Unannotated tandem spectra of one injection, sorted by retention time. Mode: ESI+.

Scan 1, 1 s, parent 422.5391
100.988 16, 131.001 100, 149.011 90, 167.021 52

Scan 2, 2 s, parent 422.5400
98.977 12, 112.995 11, 131.001 98, 149.012 100, 167.023 47, 247.933 13, 278.045 11, 331.952 20, 351.960 18, 377.019 18, 393.971 15, 415.971 11

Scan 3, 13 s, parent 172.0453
82.013 9, 84.960 100, 88.952 16, 100.024 8, 100.991 10, 102.971 10, 103.024 9, 105.003 7, 110.975 6, 119.031 10, 121.033 14, 129.019 7, 131.018 12, 137.040 7, 138.044 8, 138.992 7, 149.029 23, 162.994 8

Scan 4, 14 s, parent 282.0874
85.029 21, 97.029 22, 127.038 23, 138.034 32, 143.019 35, 145.031 15, 147.039 17, 155.019 38, 161.030 64, 173.029 100, 174.032 16, 183.050 20, 185.030 50, 192.055 29, 203.040 47, 221.051 18, 223.064 30, 241.076 18

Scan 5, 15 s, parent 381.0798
155.027 3, 156.037 2, 161.029 1, 164.032 2, 170.034 1, 171.042 2, 173.031 1, 191.039 4, 192.044 2, 200.044 14, 201.052 7, 202.058 3, 203.053 100, 204.056 4, 205.068 4, 219.026 2, 265.077 1, 381.079 18

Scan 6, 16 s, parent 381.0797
120.027 1, 146.022 1, 152.024 2, 155.029 4, 156.033 2, 161.028 3, 164.034 4, 170.034 3, 171.043 2, 191.039 6, 192.046 3, 200.046 12, 201.051 9, 203.052 100, 204.057 2, 205.069 7, 219.021 2, 381.078 16

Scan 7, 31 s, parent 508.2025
103.054 2, 107.048 2, 120.080 100, 121.083 8, 131.049 4, 145.049 1, 149.060 6, 166.086 90, 167.090 10, 205.065 1, 345.134 2

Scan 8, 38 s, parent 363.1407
86.034 7, 113.070 6, 132.084 4, 149.063 4, 150.054 9, 176.072 6, 185.041 18, 191.036 5, 200.050 5, 203.053 42, 219.017 4, 219.073 5, 232.111 6, 260.104 22, 261.107 4, 278.114 32, 304.093 100, 305.093 11

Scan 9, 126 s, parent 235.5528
89.040 9, 117.034 16, 124.989 11, 135.045 34, 143.002 15, 145.028 24, 161.013 15, 163.039 100, 164.042 8, 164.984 7, 170.997 4, 179.025 4, 185.012 5, 189.008 5, 203.023 4, 231.018 8

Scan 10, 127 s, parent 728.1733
163.039 68, 164.042 7, 185.021 1, 215.053 2, 355.103 9, 356.108 2, 359.074 2, 374.077 8, 375.127 3, 377.085 100, 378.088 11, 379.094 1, 411.061 2, 429.071 3, 551.122 1, 551.627 1, 567.105 1, 585.114 5

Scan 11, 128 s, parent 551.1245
117.034 2, 135.044 7, 145.027 4, 163.039 100, 164.043 11, 231.016 4, 249.028 4, 255.022 4, 273.029 7, 323.041 2, 329.052 2, 374.073 2, 387.056 2, 393.051 4, 405.070 4, 411.060 12, 429.070 20, 430.078 3

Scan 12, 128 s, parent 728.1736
145.027 1, 163.039 74, 164.042 8, 215.054 2, 355.102 12, 356.106 2, 359.072 2, 374.076 7, 375.125 2, 377.085 100, 378.089 12, 411.060 2, 429.072 3, 551.128 2, 551.626 1, 567.102 2, 585.112 4, 586.119 1

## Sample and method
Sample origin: Malus domestica
Mass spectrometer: maXis
Run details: material: apple cider; strain: Granny
Tags: apple cider
MassIVE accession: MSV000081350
